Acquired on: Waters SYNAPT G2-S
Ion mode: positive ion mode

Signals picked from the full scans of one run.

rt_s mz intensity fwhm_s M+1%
94 152.057 1.6e2 6 -
94 296.846 1.5e2 8 -
94 199.181 1.2e2 10 -
95 213.887 2.1e2 9 -
95 92.967 1.8e2 16 -
95 126.987 1.6e2 6 -
95 261.907 1.5e2 16 -
95 318.790 1.6e2 8 -
95 269.911 9.7e1 9 -
96 192.946 3.4e2 16 -
96 140.068 1.6e2 10 -
96 173.931 1.3e2 17 -
96 145.954 1.2e2 11 -
97 131.929 3.6e2 7 -
97 138.972 3.5e2 10 -
97 86.953 1.8e2 25 -
98 201.864 2.6e2 4 -
98 130.007 2.0e2 6 -
98 138.964 2.0e2 19 -
98 101.940 1.6e2 6 -
98 172.976 1.3e2 9 -
98 240.892 1.1e2 12 -
98 133.927 9.9e1 5 -
98 105.032 8.8e1 13 -
99 114.965 2.6e2 10 -
99 347.815 1.4e2 8 -
99 117.936 1.1e2 8 -
100 258.885 2.7e2 17 -
100 176.983 2.6e2 15 -
100 143.959 2.6e2 17 -
100 118.086 2.5e2 7 -
100 140.966 2.4e2 7 -
100 161.012 1.9e2 36 -
100 179.929 1.9e2 8 -
100 141.935 1.8e2 5 -
100 152.979 1.3e2 16 -
100 408.788 1.0e2 12 -
100 181.107 1.0e2 12 -
101 280.095 5.7e2 8 -
101 194.117 3.4e2 5 -
101 241.885 2.8e2 8 -
101 190.936 2.6e2 18 -
101 131.950 2.1e2 8 -
101 209.980 1.9e2 12 -
101 158.973 1.7e2 13 -
101 194.933 1.7e2 19 -
101 429.235 1.6e2 7 -
101 185.894 1.1e2 22 -
101 55.934 7.9e1 8 -
103 175.919 2.2e2 8 -
104 142.962 3.3e2 15 -
104 213.890 2.8e2 12 -
104 428.038 1.8e2 9 -
104 127.956 1.2e2 6 -
104 167.916 9.9e1 8 -
104 156.889 9.7e1 16 -
105 150.915 1.9e2 14 -
105 140.960 1.7e2 13 -
105 122.060 1.6e2 14 -
105 302.816 1.1e2 10 -
105 160.964 1.1e2 6 -
105 158.961 1.0e2 8 -
105 170.095 7.9e1 9 -
105 303.883 7.4e1 5 -
106 156.042 2.8e2 11 -
106 126.986 2.0e2 20 -
106 149.023 1.9e2 8 -
106 163.040 1.7e2 19 -
106 429.239 1.0e2 8 -
107 100.957 4.6e2 11 -
107 134.942 2.0e2 16 -
107 193.906 1.7e2 23 -
107 172.977 1.5e2 13 -
107 140.996 1.2e2 11 -
107 136.932 3.6e2 10 -
107 262.859 2.5e2 5 -
107 112.956 2.1e2 23 -
107 301.075 1.7e2 7 -
107 210.932 1.1e2 10 -
108 70.942 2.4e2 6 -
108 191.141 1.2e2 5 -
108 88.982 9.3e1 11 -
109 214.915 3.0e2 7 -
109 114.971 2.5e2 23 -
109 170.977 2.5e2 20 -
109 347.817 1.9e2 8 -
109 177.958 1.3e2 8 -
109 181.986 1.1e2 11 -
109 220.870 8.5e1 7 -
109 240.886 7.7e1 8 -
110 209.926 4.2e2 6 -
110 127.979 4.0e2 20 -
110 94.965 2.8e2 9 -
110 141.936 2.6e2 7 -
110 131.081 1.9e2 6 -
110 152.903 1.5e2 14 -
110 247.892 1.4e2 13 -
110 156.976 8.2e1 6 -
111 194.117 3.5e2 24 -
111 138.988 1.7e2 10 -
111 145.035 1.2e2 13 -
112 95.973 4.5e2 7 -
112 116.975 2.0e2 14 -
112 201.864 1.6e2 9 -
112 158.973 1.3e2 23 -
113 136.060 4.4e2 6 -
113 258.884 2.8e2 7 -
113 155.974 1.5e2 12 -
114 213.891 1.6e2 7 -
114 144.982 1.2e2 10 -
114 150.913 8.8e1 8 -
116 246.861 5.3e2 37 -
116 139.963 2.6e2 30 -
116 280.868 1.4e2 10 -
116 156.981 8.0e1 11 -
117 126.971 4.1e2 14 -
117 104.011 1.8e2 10 -
117 319.956 1.2e2 9 -
118 192.939 2.4e2 19 -
118 307.861 2.3e2 8 -
118 258.889 1.8e2 19 -
118 191.915 1.4e2 8 -
118 90.977 1.2e2 20 -
118 177.127 1.2e2 11 -
118 98.985 2.1e2 7 -
118 109.969 1.4e2 12 -
118 219.936 1.4e2 8 -
118 158.962 7.2e1 8 -
119 230.889 4.8e2 23 -
119 154.982 2.3e2 5 -
119 101.961 1.8e2 4 -
119 114.984 1.4e2 12 -
119 186.901 1.4e2 8 -
120 190.934 4.1e2 5 -
120 173.078 1.6e2 20 -
120 179.064 1.3e2 15 -
120 92.966 1.3e2 14 -
120 134.944 1.1e2 8 -
120 177.957 1.1e2 5 -
121 363.787 1.2e2 13 -
121 226.896 7.6e1 13 -
122 104.008 3.2e2 11 -
122 130.966 1.9e2 9 -
122 413.265 1.6e2 31 -
122 140.960 1.5e2 7 -
122 242.885 1.3e2 14 -
122 396.789 1.1e2 10 -
123 98.970 2.8e2 10 -
123 112.956 2.3e2 8 -
123 214.912 1.9e2 7 -
123 166.958 1.7e2 31 -
123 133.927 1.1e2 15 -
124 142.963 2.8e2 8 -
124 131.950 1.8e2 21 -
124 154.974 1.4e2 8 -
125 95.975 2.2e2 9 -
125 218.869 2.1e2 10 -
125 189.936 2.0e2 7 -
125 118.086 1.6e2 23 -
125 197.127 1.4e2 10 -
125 219.899 1.2e2 9 -
125 114.961 9.9e1 10 -
125 208.943 6.1e1 6 -
126 130.008 1.2e2 11 -
126 200.145 1.1e2 6 -
128 100.932 3.7e2 8 -
128 172.978 2.5e2 6 -
128 191.935 2.4e2 8 -
128 125.988 1.4e2 10 -
129 111.968 3.1e2 22 -
129 209.979 1.3e2 10 -
130 194.937 2.2e2 11 -
130 184.995 5.3e1 12 -
130 246.863 3.7e2 8 -
130 307.857 1.7e2 12 -
130 154.967 8.6e1 7 -
130 125.972 7.1e1 5 -
131 191.943 2.9e2 5 -
131 135.992 1.2e2 11 -
132 99.969 3.2e2 17 -
132 192.942 2.2e2 4 -
132 127.955 1.9e2 12 -
132 268.905 1.7e2 10 -
132 186.898 1.5e2 4 -
132 152.979 1.1e2 12 -
132 287.885 1.0e2 12 -
133 114.967 3.3e2 13 -
133 301.074 2.5e2 11 -
133 140.963 1.3e2 10 -
133 239.890 8.9e1 12 -
134 236.936 1.8e2 11 -
134 96.972 1.8e2 4 -
134 208.914 1.6e2 8 -
134 210.929 1.2e2 10 -
135 181.934 2.3e2 6 -
135 86.952 2.2e2 4 -
135 103.955 1.6e2 18 -
135 279.865 1.4e2 8 -
135 150.914 1.4e2 12 -
135 170.095 1.0e2 15 -
135 178.908 9.5e1 8 -
136 94.965 2.0e2 9 -
136 177.958 1.8e2 12 -
136 114.985 1.4e2 27 -
136 126.987 1.3e2 14 -
137 209.928 3.2e2 8 -
137 175.920 3.0e2 8 -
137 193.905 2.1e2 9 -
137 226.897 7.6e1 9 -
137 136.063 2.3e2 6 -
137 183.112 2.2e2 17 -
137 309.938 8.2e1 7 -
137 90.904 8.1e1 8 -
138 142.966 2.9e2 11 -
138 258.883 2.7e2 9 -
138 218.865 2.0e2 11 -
138 109.969 1.6e2 9 -
138 192.950 1.5e2 8 -
138 138.989 8.4e1 10 -
141 131.080 1.2e2 11 -
142 192.939 2.7e2 9 -
142 101.964 1.8e2 7 -
142 130.007 1.6e2 12 -
142 192.947 3.1e2 37 -
142 149.023 2.0e2 19 -
142 176.984 1.9e2 19 -
142 93.974 1.3e2 11 -
142 319.954 1.0e2 12 -
143 151.923 3.7e2 4 -
143 114.963 2.6e2 9 -
143 190.936 1.8e2 14 -
143 201.865 9.8e1 6 -
144 258.887 1.9e2 5 -
144 140.989 1.4e2 7 -
144 158.962 1.1e2 8 -
144 260.936 8.3e1 9 -
144 177.126 5.6e1 6 -
145 155.973 2.4e2 13 -
145 189.936 1.8e2 7 -
145 279.864 1.6e2 4 -
145 151.919 1.6e2 11 -
145 173.933 1.1e2 8 -
145 115.963 9.2e1 5 -
146 428.034 3.9e2 9 -
146 141.001 2.6e2 7 -
146 181.930 2.2e2 7 -
146 118.086 2.0e2 19 -
146 98.985 1.7e2 6 -
146 175.917 1.4e2 10 -
146 161.095 1.3e2 20 -
146 152.979 1.0e2 7 -
146 243.883 8.8e1 6 -
147 190.932 2.3e2 12 -
147 301.073 2.0e2 15 -
147 138.970 1.8e2 11 -
147 429.237 1.3e2 9 -
148 166.958 1.8e2 21 -
148 156.889 7.5e1 4 -
149 218.927 2.6e2 4 -
149 214.915 2.6e2 5 -
149 268.907 2.2e2 16 -
149 201.864 2.1e2 3 -
149 327.865 1.8e2 7 -
149 413.265 1.5e2 8 -
149 173.869 1.2e2 6 -
149 317.047 9.8e1 7 -
149 92.966 1.2e2 10 -
150 209.926 4.9e2 8 -
150 171.149 2.3e2 7 -
150 184.885 2.2e2 17 -
150 167.917 1.2e2 9 -
150 132.002 1.2e2 14 -
151 218.867 2.5e2 13 -
151 158.004 9.6e1 6 -
154 111.969 2.4e2 8 -
154 96.973 2.0e2 7 -
154 133.927 1.6e2 19 -
154 154.983 1.5e2 11 -
154 161.013 1.5e2 6 -
154 141.935 1.4e2 12 -
154 223.905 1.4e2 7 -
154 178.909 1.1e2 11 -
154 281.097 8.1e1 12 -
155 127.979 4.0e2 34 -
156 151.923 2.9e2 6 -
156 168.954 1.9e2 10 -
156 138.970 1.8e2 6 -
156 262.856 1.3e2 28 -
157 98.971 3.6e2 4 -
157 258.885 2.8e2 23 -
157 280.870 1.2e2 14 -
158 241.884 3.8e2 11 -
158 142.960 2.3e2 15 -
158 175.920 2.1e2 9 -
158 219.054 2.1e2 5 -
158 197.128 1.9e2 5 -
158 161.096 1.7e2 4 -
158 125.988 1.4e2 10 -
158 140.959 1.1e2 9 -
158 185.885 9.4e1 5 -
158 229.859 8.8e1 10 -
158 219.897 2.1e2 4 -
158 191.143 1.4e2 13 -
158 159.969 1.1e2 7 -
158 112.970 1.0e2 8 -
158 301.076 1.0e2 5 -
158 161.010 1.0e2 8 -
158 156.890 8.5e1 15 -
158 248.859 7.0e1 14 -
159 182.962 3.4e2 4 -
159 172.976 1.5e2 10 -
159 131.081 8.7e1 15 -
159 261.909 8.5e1 7 -
160 116.975 2.4e2 16 -
160 136.061 2.1e2 7 -
160 201.864 1.7e2 4 -
160 268.907 1.4e2 10 -
160 179.926 1.3e2 12 -
160 428.038 1.2e2 16 -
160 179.917 1.0e2 9 -
160 242.887 1.0e2 10 -
161 100.932 3.3e2 7 -
161 218.927 1.4e2 19 -
161 114.984 9.6e1 11 -
161 112.956 8.5e1 8 -
162 170.977 3.2e2 8 -
162 143.958 2.1e2 17 -
162 201.887 2.0e2 30 -
163 142.965 2.6e2 5 -
163 269.914 1.2e2 8 -
163 249.887 9.5e1 8 -
164 219.934 1.9e2 10 -
164 98.985 1.9e2 11 -
164 236.939 1.5e2 15 -
164 200.145 1.2e2 18 -
164 109.970 1.2e2 24 -
166 104.009 3.8e2 16 -
166 194.936 2.4e2 15 -
166 136.922 2.1e2 8 -
166 158.974 1.9e2 9 -
167 173.078 2.6e2 12 -
167 73.938 1.5e2 5 -
167 152.902 1.4e2 8 -
167 275.882 1.2e2 7 -
169 136.063 1.3e2 12 -
169 156.043 2.9e2 4 -
169 86.953 2.0e2 15 -
169 94.966 1.9e2 15 -
169 301.073 1.7e2 4 -
169 166.960 1.2e2 8 -
170 137.964 3.6e2 7 -
170 201.886 3.4e2 6 -
170 134.942 2.4e2 5 -
170 141.002 2.4e2 8 -
170 138.964 1.5e2 12 -
170 392.815 1.2e2 10 -
170 179.915 1.1e2 7 -
170 229.860 1.1e2 7 -
170 197.902 8.2e1 8 -
171 182.961 2.9e2 5 -
171 155.974 1.6e2 29 -
171 78.984 1.3e2 9 -
171 96.972 1.3e2 8 -
171 127.956 1.2e2 9 -
171 152.057 1.1e2 5 -
171 102.954 9.8e1 13 -
172 141.935 1.8e2 9 -
172 210.933 1.7e2 14 -
172 162.936 1.3e2 13 -
172 269.907 1.2e2 13 -
173 114.963 3.0e2 20 -
173 116.975 2.3e2 12 -
173 140.995 1.2e2 4 -
173 328.878 1.0e2 12 -
174 126.987 2.4e2 9 -
174 413.263 1.1e2 10 -
174 319.954 1.0e2 9 -
174 177.958 9.2e1 4 -
175 213.888 3.0e2 12 -
175 112.971 1.4e2 7 -
175 258.885 2.1e2 10 -
175 194.119 2.0e2 12 -
176 241.883 4.1e2 11 -
176 209.927 3.6e2 8 -
176 100.957 3.6e2 29 -
176 139.963 2.3e2 16 -
176 223.906 1.5e2 4 -
176 262.856 1.5e2 7 -
176 279.862 1.2e2 8 -
176 212.981 8.6e1 6 -
178 114.966 3.5e2 10 -
178 125.986 3.5e2 6 -
178 261.909 1.5e2 14 -
179 93.974 1.2e2 14 -
179 191.917 8.5e1 12 -
179 185.892 7.9e1 9 -
180 197.129 1.5e2 13 -
180 181.932 2.9e2 9 -
180 177.128 2.4e2 6 -
180 301.075 2.0e2 10 -
